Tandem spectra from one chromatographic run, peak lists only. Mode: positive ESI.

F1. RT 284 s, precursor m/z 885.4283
mz[137.0613]=0.12 mz[189.0807]=0.04 mz[215.1416]=0.05 mz[248.1275]=0.05 mz[250.1382]=0.17 mz[267.1677]=1.00 mz[268.1380]=0.05 mz[268.1737]=0.24 mz[303.1644]=0.05 mz[325.1045]=0.08 mz[327.1401]=0.05 mz[351.0764]=0.06 mz[353.0942]=0.16 mz[425.2644]=0.05 mz[447.2520]=0.05 mz[463.2361]=0.05 mz[465.2062]=0.06 mz[538.2798]=0.05 mz[597.2841]=0.05 mz[601.2584]=0.06 mz[619.2662]=0.63 mz[620.2632]=0.27

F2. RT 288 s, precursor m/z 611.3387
mz[124.0786]=0.04 mz[130.0878]=0.03 mz[152.0815]=0.03 mz[180.1017]=1.00 mz[181.1071]=0.10 mz[182.0837]=0.06 mz[225.1234]=0.03 mz[233.1637]=0.03 mz[259.1252]=0.04 mz[303.1692]=0.14 mz[316.1921]=0.03 mz[319.1577]=0.04 mz[321.1436]=0.03 mz[359.1552]=0.05 mz[484.2374]=0.03

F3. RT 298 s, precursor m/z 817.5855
mz[159.1163]=0.03 mz[337.2495]=0.09 mz[355.2592]=1.00 mz[356.2632]=0.24 mz[357.2656]=0.04 mz[373.2702]=0.85 mz[374.2735]=0.22 mz[391.2812]=0.07

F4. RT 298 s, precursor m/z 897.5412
mz[337.2484]=0.04 mz[355.2601]=0.67 mz[356.2645]=0.14 mz[373.2701]=1.00 mz[374.2772]=0.25 mz[375.2726]=0.05 mz[391.2808]=0.06 mz[488.3012]=0.05

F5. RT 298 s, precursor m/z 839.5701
mz[355.2581]=0.11 mz[356.2611]=0.10 mz[373.2682]=0.08 mz[374.2697]=0.09 mz[431.2701]=1.00 mz[432.2750]=0.25 mz[433.2766]=0.05 mz[449.2860]=0.05

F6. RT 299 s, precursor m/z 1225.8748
mz[355.2604]=0.09 mz[373.2704]=0.31 mz[374.2743]=0.08 mz[391.2814]=0.25 mz[392.2846]=0.07 mz[409.2911]=0.13 mz[817.5790]=1.00 mz[818.5819]=0.52 mz[819.5855]=0.14

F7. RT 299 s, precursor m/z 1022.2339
mz[355.2618]=0.35 mz[356.2658]=0.07 mz[373.2716]=1.00 mz[374.2752]=0.20 mz[375.2772]=0.04 mz[391.2841]=0.42 mz[392.2855]=0.11 mz[409.2944]=0.22 mz[410.2974]=0.06 mz[817.5806]=0.46 mz[818.5844]=0.24 mz[819.5952]=0.05

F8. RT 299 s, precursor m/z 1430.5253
mz[373.2665]=0.12 mz[374.2754]=0.04 mz[391.2827]=0.06 mz[392.2832]=0.03 mz[395.2917]=0.04 mz[409.2928]=0.03 mz[817.5777]=1.00 mz[818.5796]=0.48 mz[819.5829]=0.17 mz[1225.8635]=0.06 mz[1226.8553]=0.06

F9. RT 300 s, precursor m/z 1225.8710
mz[355.2607]=0.34 mz[356.2647]=0.11 mz[373.2711]=1.00 mz[374.2739]=0.23 mz[391.2817]=0.40 mz[392.2830]=0.11 mz[409.2940]=0.10 mz[817.5820]=0.18 mz[818.5851]=0.09

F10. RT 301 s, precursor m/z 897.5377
mz[337.2517]=0.04 mz[355.2619]=0.64 mz[356.2664]=0.16 mz[373.2718]=1.00 mz[374.2773]=0.23 mz[375.2818]=0.04 mz[391.2828]=0.05

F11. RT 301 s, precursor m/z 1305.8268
mz[355.2624]=0.21 mz[356.2556]=0.04 mz[357.2727]=0.06 mz[373.2730]=1.00 mz[374.2793]=0.25 mz[375.2845]=0.08 mz[391.2797]=0.29 mz[392.2893]=0.07 mz[409.3039]=0.04 mz[781.5743]=0.05 mz[799.5772]=0.34 mz[800.5807]=0.24 mz[801.5697]=0.03 mz[817.5874]=0.08 mz[818.5807]=0.04 mz[819.5947]=0.03 mz[897.5427]=0.20 mz[898.5461]=0.08 mz[899.5570]=0.06

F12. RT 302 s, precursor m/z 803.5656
mz[323.2343]=0.07 mz[341.2449]=1.00 mz[342.2496]=0.23 mz[355.2609]=0.12 mz[359.2561]=0.45 mz[360.2580]=0.10 mz[373.2721]=0.07 mz[377.2675]=0.06 mz[412.3030]=0.04 mz[512.2719]=0.04

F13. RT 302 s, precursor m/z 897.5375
mz[337.2507]=0.06 mz[355.2616]=0.70 mz[356.2666]=0.16 mz[373.2718]=1.00 mz[374.2738]=0.27 mz[375.2777]=0.04 mz[391.2823]=0.07

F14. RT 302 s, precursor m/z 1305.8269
mz[355.2610]=0.12 mz[356.2711]=0.06 mz[373.2729]=1.00 mz[374.2784]=0.21 mz[375.2809]=0.04 mz[391.2835]=0.27 mz[392.2866]=0.08 mz[393.2874]=0.04 mz[799.5756]=0.25 mz[800.5839]=0.11 mz[817.5795]=0.07 mz[818.5846]=0.04 mz[897.5386]=0.24 mz[898.5476]=0.10 mz[899.5670]=0.04

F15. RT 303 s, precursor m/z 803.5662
mz[189.1092]=0.06 mz[249.1836]=0.04 mz[277.2128]=0.08 mz[279.2258]=0.04 mz[295.2263]=0.08 mz[311.1947]=0.06 mz[317.2054]=0.04 mz[323.2317]=0.10 mz[341.2442]=1.00 mz[342.2488]=0.26 mz[343.2458]=0.04 mz[355.2608]=0.23 mz[356.2629]=0.04 mz[359.2532]=0.47 mz[360.2624]=0.12 mz[361.2763]=0.08 mz[362.2961]=0.04 mz[373.2681]=0.25 mz[374.2663]=0.04 mz[377.2675]=0.07 mz[379.2907]=0.18 mz[395.2803]=0.06

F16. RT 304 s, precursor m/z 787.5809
mz[344.2549]=0.04 mz[361.2821]=0.53 mz[362.2859]=0.12 mz[379.2917]=1.00 mz[380.2953]=0.23 mz[381.2995]=0.04

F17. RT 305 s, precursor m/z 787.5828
mz[344.2532]=0.04 mz[355.2568]=0.03 mz[361.2820]=0.47 mz[362.2829]=0.13 mz[379.2927]=1.00 mz[380.2939]=0.24 mz[381.2957]=0.04

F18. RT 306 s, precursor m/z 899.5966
mz[177.0534]=0.07 mz[255.1642]=0.08 mz[339.1714]=0.05 mz[353.2477]=0.05 mz[355.2600]=0.77 mz[356.2631]=0.19 mz[361.2827]=0.10 mz[373.2704]=0.95 mz[374.2708]=0.21 mz[375.2318]=0.06 mz[375.2787]=0.09 mz[379.2910]=0.31 mz[380.2957]=0.08 mz[391.2773]=0.11 mz[428.2772]=0.06 mz[431.2712]=0.05 mz[453.2074]=0.05 mz[455.2945]=0.05 mz[473.2977]=0.26 mz[474.3076]=0.06 mz[491.3057]=1.00 mz[492.3102]=0.47

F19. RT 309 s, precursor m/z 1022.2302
mz[355.2618]=0.10 mz[373.2713]=0.48 mz[374.2759]=0.14 mz[391.2828]=1.00 mz[392.2849]=0.26 mz[393.2899]=0.05 mz[817.5823]=0.63 mz[818.5848]=0.36 mz[819.5920]=0.12 mz[820.5900]=0.03

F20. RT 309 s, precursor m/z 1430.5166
mz[391.2816]=0.09 mz[817.5794]=1.00 mz[818.5819]=0.52 mz[819.5854]=0.16 mz[820.5897]=0.04

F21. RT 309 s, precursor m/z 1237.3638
mz[355.2705]=0.04 mz[373.2726]=0.26 mz[374.2718]=0.16 mz[391.2821]=0.52 mz[392.2811]=0.22 mz[426.3197]=0.48 mz[427.3263]=0.10 mz[431.2712]=0.27 mz[432.2772]=0.06 mz[817.5803]=1.00 mz[818.5822]=0.46 mz[819.5884]=0.19 mz[835.6168]=0.04 mz[836.6368]=0.03 mz[839.5635]=0.50 mz[840.5645]=0.35 mz[841.5717]=0.07

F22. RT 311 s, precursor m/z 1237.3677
mz[355.2694]=0.06 mz[364.0027]=0.06 mz[373.2766]=0.24 mz[374.2754]=0.06 mz[391.2798]=0.77 mz[392.2891]=0.16 mz[393.2964]=0.06 mz[408.2736]=0.07 mz[424.3172]=0.06 mz[426.3164]=1.00 mz[427.3121]=0.09 mz[431.2796]=0.25 mz[432.2819]=0.06 mz[816.5979]=0.06 mz[817.5751]=0.96 mz[818.5843]=0.74 mz[819.5873]=0.20 mz[820.5732]=0.10 mz[839.4855]=0.06 mz[839.5647]=0.48 mz[840.5678]=0.40 mz[841.5727]=0.09

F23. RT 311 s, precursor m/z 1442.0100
mz[373.2685]=0.04 mz[379.2887]=0.05 mz[391.2929]=0.13 mz[393.2945]=0.04 mz[426.2803]=0.04 mz[426.3209]=0.29 mz[427.3197]=0.14 mz[431.2631]=0.06 mz[518.3286]=0.04 mz[621.8103]=0.04 mz[817.5001]=0.05 mz[817.5864]=1.00 mz[818.5837]=0.49 mz[819.5959]=0.17 mz[833.5754]=0.06 mz[834.6232]=0.17 mz[835.6111]=0.08 mz[839.5632]=0.56 mz[840.5083]=0.04 mz[840.5739]=0.18 mz[841.5757]=0.10 mz[842.5886]=0.04

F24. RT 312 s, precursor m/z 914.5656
mz[116.0716]=0.07 mz[177.0531]=0.07 mz[353.2585]=0.07 mz[355.2619]=0.45 mz[356.2627]=0.14 mz[371.2536]=0.07 mz[373.2724]=1.00 mz[374.2750]=0.20 mz[390.2686]=0.09 mz[391.2811]=0.27 mz[408.3118]=0.55 mz[409.3099]=0.14 mz[424.3131]=0.06 mz[426.3005]=0.10 mz[427.3201]=0.08 mz[430.2467]=0.07 mz[485.3329]=0.07 mz[504.3049]=0.07 mz[505.3216]=0.07 mz[506.2896]=0.08 mz[507.3133]=0.06 mz[509.2300]=0.13

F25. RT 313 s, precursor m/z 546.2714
mz[85.0302]=0.19 mz[86.0335]=0.06 mz[120.0796]=0.04 mz[123.0431]=0.28 mz[124.0512]=0.10 mz[137.0587]=0.05 mz[140.0652]=0.06 mz[144.1085]=0.08 mz[147.0450]=0.05 mz[155.1202]=0.04 mz[179.1197]=0.04 mz[277.2144]=0.06 mz[280.0863]=0.04 mz[285.1156]=0.05 mz[287.1786]=0.04 mz[305.2089]=0.82 mz[306.2125]=0.24 mz[407.2412]=0.17 mz[444.1984]=0.06 mz[466.3112]=1.00 mz[467.3145]=0.21 mz[468.3169]=0.07

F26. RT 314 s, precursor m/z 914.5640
mz[292.1362]=0.06 mz[337.2509]=0.09 mz[355.2579]=0.49 mz[356.2614]=0.13 mz[373.2735]=1.00 mz[374.2722]=0.20 mz[391.2780]=0.15 mz[392.2892]=0.06 mz[408.3041]=0.37 mz[409.3141]=0.13 mz[413.2643]=0.06 mz[424.2955]=0.07 mz[426.3142]=0.22 mz[431.2723]=0.07 mz[466.2668]=0.07 mz[502.2939]=0.18 mz[503.3010]=0.20 mz[504.3006]=0.06 mz[505.2850]=0.10 mz[506.2765]=0.20 mz[508.2815]=0.07 mz[509.3291]=0.07

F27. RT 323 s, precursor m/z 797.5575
mz[245.1512]=0.05 mz[337.2508]=0.06 mz[343.2570]=0.04 mz[353.2425]=0.09 mz[354.2512]=0.04 mz[355.2610]=1.00 mz[356.2653]=0.27 mz[357.2638]=0.03 mz[371.2594]=0.11 mz[373.2709]=0.64 mz[374.2773]=0.15 mz[385.3378]=0.04 mz[389.2264]=0.04 mz[389.2663]=0.25 mz[390.2715]=0.06 mz[391.2780]=0.04

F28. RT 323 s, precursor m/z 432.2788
mz[105.0716]=0.46 mz[120.0916]=0.25 mz[123.0459]=0.34 mz[131.0791]=0.25 mz[133.1038]=0.33 mz[135.1153]=0.26 mz[139.0782]=0.28 mz[144.0819]=0.26 mz[147.1165]=0.29 mz[149.1308]=0.36 mz[151.1045]=0.29 mz[158.0656]=0.22 mz[159.1149]=0.29 mz[163.1038]=0.27 mz[171.1148]=0.25 mz[239.1387]=0.22 mz[343.2285]=0.22 mz[356.2700]=0.29 mz[390.2593]=0.26 mz[429.2581]=0.48 mz[430.2657]=0.25 mz[432.2751]=1.00

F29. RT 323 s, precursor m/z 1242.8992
mz[325.2070]=0.05 mz[355.2533]=0.07 mz[373.2674]=0.19 mz[374.2693]=0.08 mz[391.2800]=0.06 mz[426.3186]=1.00 mz[427.3211]=0.41 mz[428.3176]=0.05 mz[429.2575]=0.16 mz[430.2589]=0.05 mz[431.2254]=0.04 mz[431.2735]=0.53 mz[432.2803]=0.12 mz[799.5991]=0.04 mz[817.5782]=0.75 mz[818.5794]=0.35 mz[819.5684]=0.12 mz[834.6040]=0.39 mz[835.6025]=0.23 mz[836.5989]=0.09 mz[837.5443]=0.10 mz[839.5499]=0.06

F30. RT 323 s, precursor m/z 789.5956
mz[177.0597]=0.11 mz[229.1697]=0.08 mz[263.1362]=0.16 mz[283.0191]=0.08 mz[285.1389]=0.08 mz[287.1623]=0.08 mz[299.1937]=0.09 mz[355.2676]=0.20 mz[361.2350]=0.08 mz[362.2069]=0.10 mz[363.2948]=0.50 mz[364.3016]=0.13 mz[367.3344]=0.12 mz[373.2735]=0.10 mz[379.2492]=0.12 mz[381.1757]=0.15 mz[381.3086]=1.00 mz[382.3094]=0.17 mz[383.2423]=0.12 mz[385.2389]=0.09 mz[385.3411]=0.19 mz[429.2585]=0.10

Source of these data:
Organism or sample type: Mus musculus
Instrument: maXis 4G
Study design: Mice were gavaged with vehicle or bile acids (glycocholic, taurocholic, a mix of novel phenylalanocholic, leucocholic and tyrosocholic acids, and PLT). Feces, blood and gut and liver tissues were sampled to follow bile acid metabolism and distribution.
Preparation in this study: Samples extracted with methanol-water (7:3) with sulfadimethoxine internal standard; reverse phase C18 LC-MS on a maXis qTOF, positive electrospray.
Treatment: glycocholic acid gavage
Material: feces
Extract: methanol-water (7:3)
Title: Bile acids gavage experiment
